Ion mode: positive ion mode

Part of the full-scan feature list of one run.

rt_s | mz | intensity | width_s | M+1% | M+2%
15 | 139.989 | 5.4e1 | 6 | - | -
16 | 114.960 | 4.0e1 | 31 | - | -
17 | 186.972 | 1.2e2 | 30 | - | -
20 | 140.953 | 3.8e1 | 12 | - | -
37 | 142.991 | 5.5e1 | 20 | - | -
44 | 146.162 | 5.9e2 | 7 | - | -
44 | 128.020 | 1.2e2 | 5 | - | -
44 | 140.963 | 6.0e1 | 4 | - | -
45 | 214.913 | 1.0e3 | 5 | - | -
45 | 198.936 | 9.4e2 | 4 | 23 | -
45 | 110.004 | 9.1e2 | 6 | - | -
45 | 458.850 | 8.5e2 | 5 | - | -
45 | 125.985 | 5.3e2 | 6 | - | -
45 | 442.872 | 4.7e2 | 4 | - | -
45 | 344.870 | 4.5e2 | 5 | - | -
45 | 328.893 | 4.2e2 | 5 | - | -
45 | 572.829 | 4.1e2 | 4 | 42 | -
45 | 588.805 | 3.6e2 | 4 | - | -
45 | 182.961 | 3.6e2 | 7 | - | -
45 | 111.010 | 3.1e2 | 5 | - | -
45 | 223.986 | 3.0e2 | 4 | - | -
45 | 112.006 | 2.8e2 | 4 | - | -
45 | 556.852 | 2.5e2 | 4 | - | -
45 | 414.877 | 1.7e2 | 4 | - | -
45 | 312.917 | 1.4e2 | 5 | - | -
45 | 604.789 | 1.3e2 | 4 | - | -
45 | 129.139 | 1.2e2 | 6 | - | -
45 | 151.035 | 1.1e2 | 5 | - | -
45 | 129.035 | 9.8e1 | 4 | - | -
45 | 330.894 | 9.1e1 | 4 | - | -
45 | 224.989 | 8.9e1 | 4 | - | -
45 | 416.875 | 8.5e1 | 4 | - | -
45 | 218.911 | 8.0e1 | 5 | - | -
45 | 314.913 | 5.4e1 | 4 | - | -
45 | 284.925 | 3.8e1 | 4 | - | -
49 | 290.845 | 1.3e3 | 4 | - | -
49 | 122.924 | 9.8e2 | 4 | - | -
50 | 183.961 | 1.2e2 | 8 | - | -
51 | 175.116 | 1.6e3 | 5 | - | -
51 | 131.127 | 3.6e2 | 4 | - | -
52 | 185.031 | 4.4e2 | 3 | - | -
54 | 159.076 | 1.7e2 | 3 | - | -
54 | 112.999 | 1.6e2 | 5 | - | -
55 | 455.109 | 4.8e2 | 3 | - | -
57 | 236.015 | 6.4e2 | 4 | - | -
57 | 235.018 | 4.3e2 | 5 | - | -
58 | 576.130 | 1.2e3 | 3 | 24 | -
58 | 196.059 | 1.2e3 | 6 | - | -
58 | 147.075 | 3.9e2 | 11 | - | -
58 | 115.039 | 5.7e1 | 5 | - | -
59 | 381.071 | 1.9e3 | 4 | - | -
59 | 148.061 | 1.8e2 | 4 | - | -
59 | 124.038 | 1.1e2 | 3 | - | -
59 | 249.036 | 1.1e2 | 7 | - | -
59 | 499.950 | 9.8e1 | 3 | - | -
59 | 189.038 | 8.1e1 | 7 | - | -
59 | 127.038 | 7.5e1 | 4 | - | -
59 | 133.058 | 5.5e1 | 11 | - | -
60 | 263.011 | 1.2e3 | 8 | - | -
60 | 233.040 | 2.0e2 | 13 | - | -
60 | 304.148 | 5.8e1 | 20 | - | -
60 | 261.031 | 5.1e1 | 9 | - | -
60 | 517.008 | 4.6e1 | 5 | - | -
60 | 497.009 | 4.5e1 | 11 | - | -
60 | 359.108 | 4.0e1 | 4 | - | -
61 | 250.013 | 3.4e2 | 5 | - | -
61 | 265.013 | 1.5e2 | 9 | - | -
61 | 264.018 | 1.4e2 | 11 | - | -
64 | 457.041 | 8.4e1 | 10 | - | -
65 | 297.079 | 3.8e1 | 15 | - | -
67 | 398.998 | 4.4e1 | 9 | - | -
68 | 385.023 | 1.5e2 | 11 | - | -
68 | 397.007 | 8.9e1 | 9 | - | -
68 | 387.018 | 6.7e1 | 5 | - | -
68 | 324.970 | 4.6e1 | 8 | - | -
69 | 299.009 | 3.6e1 | 4 | - | -
71 | 543.045 | 4.3e1 | 14 | - | -
74 | 508.081 | 5.3e1 | 11 | - | -
75 | 688.046 | 1.6e2 | 7 | - | -
75 | 348.977 | 4.4e1 | 6 | - | -
75 | 314.002 | 4.4e1 | 6 | - | -
75 | 570.961 | 3.5e1 | 5 | - | -
77 | 250.012 | 2.8e2 | 4 | - | -
77 | 442.073 | 2.8e2 | 3 | - | -
77 | 297.010 | 1.7e2 | 11 | - | -
77 | 462.051 | 1.4e2 | 5 | - | -
77 | 690.049 | 1.2e2 | 3 | - | -
77 | 457.048 | 1.0e2 | 18 | - | -
77 | 145.048 | 9.5e1 | 5 | - | -
77 | 299.004 | 8.4e1 | 7 | - | -
77 | 136.060 | 6.8e1 | 6 | - | -
77 | 410.046 | 6.5e1 | 3 | - | -
77 | 692.046 | 5.4e1 | 5 | - | -
77 | 444.079 | 4.7e1 | 4 | - | -
77 | 705.018 | 4.6e1 | 5 | - | -
78 | 212.057 | 4.6e2 | 7 | 9 | 13
78 | 118.084 | 2.3e2 | 5 | - | -
78 | 196.053 | 1.2e2 | 5 | - | -
79 | 162.075 | 9.2e1 | 4 | - | -
80 | 277.030 | 2.0e2 | 5 | - | -
80 | 792.103 | 4.3e1 | 7 | - | -
81 | 720.019 | 3.5e1 | 26 | - | -
82 | 451.042 | 6.5e1 | 10 | - | -
82 | 718.023 | 5.0e1 | 8 | - | -
82 | 359.093 | 3.5e1 | 6 | - | -
84 | 491.968 | 4.6e1 | 11 | - | -
85 | 169.033 | 6.3e1 | 5 | - | -
85 | 140.995 | 6.1e1 | 17 | - | -
86 | 141.958 | 4.7e1 | 27 | - | -
87 | 297.080 | 3.7e1 | 14 | - | -
88 | 150.057 | 2.0e2 | 5 | - | -
88 | 133.032 | 8.7e1 | 6 | - | -
88 | 104.053 | 3.7e1 | 5 | - | -
89 | 157.974 | 1.1e2 | 5 | - | -
89 | 159.970 | 7.0e1 | 8 | - | -
90 | 123.054 | 1.1e2 | 4 | - | -
90 | 201.086 | 6.6e1 | 8 | - | -
90 | 792.103 | 5.5e1 | 6 | - | -
90 | 168.064 | 5.1e1 | 6 | - | -
90 | 289.973 | 3.9e1 | 6 | - | -
90 | 197.050 | 3.7e1 | 8 | - | -
91 | 685.998 | 1.2e2 | 6 | 30 | -
92 | 732.037 | 9.5e1 | 8 | 26 | -
93 | 358.094 | 7.3e2 | 5 | - | -
93 | 196.044 | 7.2e2 | 6 | 10 | 10
93 | 396.051 | 2.1e2 | 8 | - | -
93 | 476.006 | 1.8e2 | 6 | - | -
93 | 795.143 | 1.6e2 | 4 | - | -
93 | 968.977 | 1.5e2 | 6 | - | -
93 | 928.012 | 1.4e2 | 5 | 52 | 49
93 | 406.138 | 1.1e2 | 6 | 23 | -
93 | 948.034 | 8.0e1 | 5 | - | -
93 | 414.016 | 7.3e1 | 7 | - | -
93 | 700.017 | 5.9e1 | 11 | - | -
93 | 934.011 | 5.8e1 | 5 | - | -
93 | 478.003 | 5.1e1 | 7 | - | -
93 | 251.966 | 5.0e1 | 5 | - | -
93 | 398.046 | 4.2e1 | 6 | - | -
93 | 584.120 | 4.2e1 | 4 | - | -
93 | 461.981 | 3.9e1 | 7 | - | -
94 | 493.970 | 5.7e2 | 7 | 21 | 54
94 | 931.024 | 2.3e2 | 6 | - | -
94 | 411.008 | 1.4e2 | 8 | 28 | 20
94 | 970.971 | 1.2e2 | 4 | 40 | 40
94 | 178.035 | 7.6e1 | 12 | - | -
94 | 491.973 | 7.5e1 | 8 | - | -
94 | 950.049 | 7.1e1 | 4 | - | -
94 | 532.977 | 4.7e1 | 7 | - | -
94 | 145.049 | 3.6e1 | 6 | - | -
94 | 292.991 | 3.6e1 | 10 | - | -
95 | 146.062 | 8.6e1 | 9 | - | -
95 | 702.008 | 4.1e1 | 7 | 48 | -
98 | 140.993 | 6.0e1 | 8 | - | -
98 | 186.977 | 5.3e1 | 19 | - | -
99 | 175.119 | 3.6e1 | 16 | - | -
100 | 130.048 | 2.4e2 | 8 | - | -
100 | 231.976 | 7.2e1 | 9 | - | -
100 | 255.995 | 4.9e1 | 7 | - | -
101 | 277.031 | 1.0e2 | 8 | - | -
101 | 228.964 | 8.4e1 | 9 | - | -
101 | 303.975 | 5.4e1 | 6 | - | -
101 | 211.963 | 4.9e1 | 8 | - | -
101 | 502.114 | 4.6e1 | 13 | - | -
101 | 139.985 | 3.6e1 | 10 | - | -
102 | 213.961 | 3.1e2 | 8 | - | -
102 | 254.988 | 3.0e2 | 7 | 17 | -
102 | 256.976 | 2.2e2 | 8 | - | -
102 | 215.957 | 1.5e2 | 9 | - | -
102 | 277.028 | 1.0e2 | 9 | - | -
103 | 326.965 | 1.2e2 | 6 | - | -
103 | 257.983 | 4.2e1 | 8 | - | -
104 | 228.968 | 8.2e1 | 9 | - | -
106 | 143.958 | 2.5e2 | 50 | - | -
106 | 140.995 | 8.3e1 | 16 | - | -
107 | 145.954 | 1.1e2 | 50 | 12 | -
107 | 101.964 | 6.4e1 | 18 | - | -
108 | 186.972 | 8.9e1 | 10 | - | -
109 | 184.984 | 1.1e2 | 50 | - | -
110 | 332.128 | 8.4e2 | 4 | - | -
110 | 297.082 | 3.7e1 | 16 | - | -
111 | 424.095 | 4.5e1 | 5 | - | -
112 | 132.046 | 1.5e2 | 4 | - | -
112 | 311.027 | 1.1e2 | 3 | - | -
113 | 613.153 | 4.3e3 | 3 | 30 | 18
113 | 307.578 | 1.0e3 | 5 | - | -
113 | 669.072 | 2.1e2 | 4 | - | -
113 | 666.067 | 1.7e2 | 4 | - | -
113 | 741.027 | 1.4e2 | 5 | - | -
113 | 671.071 | 1.1e2 | 5 | - | -
113 | 739.035 | 1.0e2 | 3 | 65 | -
113 | 486.107 | 8.7e1 | 7 | - | -
113 | 743.035 | 7.5e1 | 4 | - | -
114 | 308.078 | 7.0e2 | 4 | - | -
114 | 484.111 | 5.9e2 | 4 | - | -
114 | 182.080 | 3.6e2 | 3 | - | -
114 | 130.048 | 1.9e2 | 4 | - | -
114 | 298.562 | 1.3e2 | 4 | - | -
114 | 738.037 | 7.0e1 | 7 | - | -
114 | 336.030 | 5.0e1 | 5 | - | -
115 | 307.072 | 1.4e3 | 7 | - | -
115 | 335.031 | 7.6e1 | 7 | - | -
115 | 241.153 | 4.0e1 | 19 | - | -
116 | 154.967 | 3.5e1 | 28 | - | -
118 | 132.099 | 3.6e2 | 4 | - | -
119 | 269.105 | 4.5e2 | 3 | - | -
119 | 136.061 | 2.0e2 | 4 | - | -
120 | 121.063 | 2.3e2 | 3 | - | -
120 | 507.985 | 1.8e2 | 3 | 23 | -
122 | 186.956 | 3.9e1 | 10 | - | -
123 | 132.100 | 4.3e2 | 4 | 12 | -
123 | 147.046 | 7.9e1 | 6 | - | -
123 | 140.991 | 7.2e1 | 16 | - | -
128 | 141.956 | 6.8e1 | 8 | - | -
128 | 158.962 | 6.7e1 | 10 | - | -
134 | 140.994 | 7.0e1 | 33 | - | -
138 | 323.058 | 9.7e2 | 4 | 32 | -
138 | 645.126 | 3.3e2 | 4 | 29 | -
138 | 516.083 | 1.6e2 | 4 | - | -
138 | 130.049 | 5.9e1 | 7 | - | -
138 | 387.032 | 4.8e1 | 4 | - | -
138 | 351.018 | 3.5e1 | 6 | - | -
140 | 538.122 | 8.5e2 | 4 | 28 | 16
144 | 393.041 | 3.2e2 | 3 | - | -
144 | 129.035 | 2.8e2 | 3 | - | -
144 | 247.987 | 2.1e2 | 6 | - | -
144 | 147.066 | 1.8e2 | 4 | - | -
144 | 101.042 | 1.7e2 | 3 | - | -
144 | 148.059 | 1.2e2 | 6 | - | -
144 | 131.011 | 1.1e2 | 3 | - | -
144 | 249.981 | 1.0e2 | 3 | - | -
144 | 180.019 | 8.3e1 | 5 | - | -
144 | 168.045 | 7.6e1 | 3 | - | -
144 | 184.019 | 7.5e1 | 4 | - | -
144 | 613.154 | 4.3e1 | 17 | - | -
145 | 146.060 | 8.7e2 | 5 | - | -
145 | 226.067 | 7.8e2 | 3 | - | -
146 | 210.072 | 4.0e2 | 3 | - | -
146 | 164.070 | 6.6e1 | 3 | - | -
153 | 166.084 | 4.7e2 | 5 | - | -
154 | 120.078 | 6.8e2 | 4 | 12 | -
157 | 297.076 | 4.2e1 | 13 | - | -
159 | 384.111 | 2.3e2 | 3 | - | -
159 | 140.994 | 7.4e1 | 6 | - | -
159 | 158.079 | 6.6e1 | 7 | - | -
159 | 140.950 | 3.7e1 | 50 | - | -
161 | 139.988 | 4.3e1 | 73 | - | -
166 | 125.022 | 2.1e2 | 3 | - | -
167 | 138.978 | 5.1e1 | 23 | - | -
171 | 219.049 | 7.7e1 | 7 | - | -
172 | 192.140 | 1.7e2 | 3 | - | -
172 | 677.101 | 1.1e2 | 5 | - | -
173 | 339.050 | 8.4e2 | 4 | 18 | -
175 | 186.971 | 8.5e1 | 13 | - | -
177 | 154.966 | 4.5e1 | 73 | - | -
183 | 298.094 | 9.0e1 | 6 | - | -
186 | 160.077 | 2.5e2 | 3 | - | -
187 | 339.053 | 8.2e1 | 9 | - | -
188 | 392.144 | 2.9e2 | 4 | 18 | -
189 | 477.975 | 4.6e2 | 4 | 26 | 60
189 | 475.984 | 4.7e1 | 4 | - | -
192 | 140.993 | 6.8e1 | 68 | - | -
192 | 139.988 | 4.8e1 | 30 | - | -
193 | 145.954 | 8.6e1 | 43 | - | -
193 | 413.134 | 8.3e1 | 6 | - | -
193 | 425.046 | 7.1e1 | 3 | - | -
193 | 384.016 | 6.7e1 | 4 | - | -
194 | 205.095 | 2.8e2 | 4 | - | -
197 | 163.074 | 3.9e2 | 4 | - | -
197 | 447.049 | 1.3e2 | 5 | - | -
197 | 237.003 | 5.9e1 | 4 | - | -
197 | 145.049 | 4.6e1 | 4 | - | -
202 | 339.050 | 1.2e2 | 10 | - | -
203 | 234.098 | 2.4e2 | 3 | - | -
203 | 371.027 | 6.7e1 | 8 | - | -
204 | 414.156 | 6.6e2 | 4 | - | -
204 | 252.106 | 6.4e2 | 4 | - | -
204 | 550.033 | 4.3e2 | 3 | - | -
204 | 202.125 | 2.8e2 | 3 | - | -
204 | 552.025 | 2.5e2 | 5 | - | -
205 | 504.983 | 7.2e2 | 4 | - | -
205 | 369.107 | 4.9e2 | 6 | - | -
205 | 208.063 | 1.2e2 | 4 | - | -
205 | 508.978 | 1.1e2 | 5 | - | -
205 | 502.981 | 9.6e1 | 4 | - | -
205 | 304.003 | 5.2e1 | 5 | - | -
206 | 130.064 | 5.5e2 | 5 | 13 | -
207 | 111.016 | 5.7e1 | 4 | - | -
209 | 101.966 | 4.3e1 | 8 | - | -
211 | 101.008 | 3.6e1 | 23 | - | -
213 | 503.076 | 1.1e2 | 4 | - | -
214 | 758.220 | 4.3e1 | 4 | - | -
214 | 125.965 | 3.7e1 | 43 | - | -
215 | 277.164 | 2.5e2 | 4 | - | -
217 | 184.984 | 7.4e1 | 24 | - | -
218 | 140.954 | 5.0e1 | 9 | - | -
218 | 133.974 | 4.2e1 | 109 | - | -
220 | 140.951 | 4.6e1 | 22 | - | -
221 | 664.128 | 5.9e1 | 5 | 44 | -
222 | 369.115 | 1.3e2 | 5 | 19 | -
222 | 137.964 | 4.6e1 | 101 | - | -
223 | 132.047 | 4.1e1 | 4 | - | -
223 | 139.989 | 3.8e1 | 11 | - | -
224 | 741.218 | 3.6e3 | 3 | 35 | -
224 | 595.160 | 5.9e2 | 3 | - | -
224 | 433.108 | 4.5e2 | 6 | - | -
224 | 440.147 | 1.7e2 | 5 | - | -
224 | 797.133 | 1.2e2 | 3 | - | -
224 | 530.054 | 7.8e1 | 4 | - | -
225 | 597.159 | 3.9e1 | 5 | - | -
230 | 207.060 | 1.1e3 | 7 | - | -
230 | 369.117 | 3.9e1 | 6 | - | -
231 | 415.077 | 6.2e2 | 3 | - | -
231 | 829.166 | 5.3e2 | 3 | 39 | 50
231 | 517.085 | 4.4e2 | 3 | 28 | -
231 | 386.117 | 2.8e2 | 5 | - | -
231 | 440.035 | 2.3e2 | 5 | - | -
231 | 489.047 | 2.3e2 | 6 | - | -
231 | 226.076 | 2.1e2 | 3 | - | -
231 | 387.121 | 1.9e2 | 4 | - | -
231 | 176.968 | 1.8e2 | 5 | - | -
231 | 224.066 | 1.3e2 | 6 | - | -
231 | 236.990 | 1.2e2 | 4 | - | -
231 | 493.992 | 8.4e1 | 5 | - | -
231 | 178.968 | 8.3e1 | 4 | - | -
231 | 494.993 | 7.3e1 | 3 | - | -
231 | 175.037 | 7.0e1 | 3 | - | -
231 | 145.047 | 6.5e1 | 4 | - | -
231 | 278.028 | 6.3e1 | 6 | - | -
231 | 662.102 | 4.6e1 | 3 | - | -
231 | 495.996 | 4.1e1 | 4 | - | -
232 | 491.039 | 1.4e2 | 9 | - | -
236 | 422.160 | 8.5e1 | 5 | 31 | -
236 | 140.949 | 5.4e1 | 6 | - | -
236 | 111.017 | 5.2e1 | 6 | - | -
236 | 339.050 | 4.2e1 | 6 | - | -
237 | 399.115 | 6.5e2 | 3 | - | -
237 | 160.074 | 6.4e2 | 4 | - | -
237 | 237.066 | 4.1e2 | 3 | - | -
237 | 536.988 | 2.2e2 | 3 | - | -
237 | 532.990 | 7.1e1 | 6 | - | -
237 | 177.078 | 5.5e1 | 3 | - | -
237 | 219.057 | 4.2e1 | 3 | - | -
238 | 355.114 | 5.0e1 | 4 | - | -
239 | 225.073 | 2.8e2 | 4 | - | -
240 | 404.150 | 3.4e2 | 4 | - | -
241 | 207.064 | 1.8e2 | 7 | - | -
241 | 236.986 | 6.0e1 | 7 | - | -
242 | 207.137 | 3.5e2 | 4 | - | -
242 | 176.968 | 7.6e1 | 6 | - | -
242 | 189.124 | 3.8e1 | 4 | - | -
244 | 138.978 | 6.8e1 | 54 | - | -
247 | 757.209 | 6.6e1 | 3 | - | -
248 | 140.953 | 5.7e1 | 17 | - | -
248 | 137.962 | 4.1e1 | 8 | - | -
249 | 1343.353 | 1.4e2 | 5 | 70 | -
251 | 172.095 | 3.3e2 | 3 | - | -
251 | 207.063 | 1.1e2 | 6 | - | -
252 | 178.033 | 1.5e2 | 5 | - | -
253 | 353.163 | 4.6e1 | 9 | - | -
255 | 105.034 | 7.7e2 | 4 | 9 | -
255 | 267.938 | 2.0e2 | 4 | - | -
255 | 165.022 | 2.0e2 | 5 | - | -
255 | 221.953 | 1.3e2 | 4 | - | -
255 | 139.988 | 9.4e1 | 7 | - | -
255 | 140.990 | 8.1e1 | 22 | - | -
255 | 263.943 | 7.6e1 | 4 | - | -
255 | 269.935 | 5.0e1 | 6 | - | -
255 | 131.981 | 4.8e1 | 4 | - | -
256 | 595.159 | 1.6e3 | 4 | 33 | -
256 | 433.108 | 1.3e2 | 3 | - | -
256 | 520.180 | 6.0e1 | 3 | - | -
256 | 697.093 | 5.1e1 | 8 | - | -
256 | 624.102 | 3.6e1 | 6 | - | -
257 | 379.046 | 2.0e2 | 8 | - | -
257 | 236.180 | 2.0e2 | 4 | - | -
257 | 127.038 | 8.9e1 | 4 | - | -
257 | 322.990 | 3.5e1 | 7 | - | -
258 | 235.177 | 5.4e2 | 5 | - | -
258 | 381.046 | 7.6e1 | 5 | - | -
258 | 418.054 | 4.9e1 | 5 | - | -
260 | 625.168 | 1.6e2 | 5 | - | -
261 | 154.966 | 4.1e1 | 67 | - | -
262 | 741.212 | 4.3e1 | 7 | - | -
263 | 140.954 | 5.5e1 | 7 | - | -
265 | 186.981 | 4.0e1 | 4 | - | -
266 | 140.992 | 7.4e1 | 36 | - | -
266 | 111.018 | 5.5e1 | 10 | - | -
269 | 138.979 | 6.7e1 | 36 | - | -
269 | 815.335 | 6.4e1 | 5 | - | -
271 | 101.506 | 4.7e1 | 107 | - | -
272 | 160.074 | 8.2e2 | 5 | - | -
272 | 534.993 | 7.4e2 | 4 | - | -
272 | 237.066 | 5.2e2 | 5 | - | -
272 | 536.988 | 4.0e2 | 4 | - | -
272 | 130.063 | 1.4e2 | 3 | - | -
272 | 177.049 | 5.2e1 | 9 | - | -
272 | 145.050 | 3.6e1 | 5 | - | -
274 | 207.137 | 1.7e2 | 4 | - | -
274 | 189.126 | 4.9e1 | 3 | - | -
274 | 491.110 | 4.1e1 | 4 | - | -
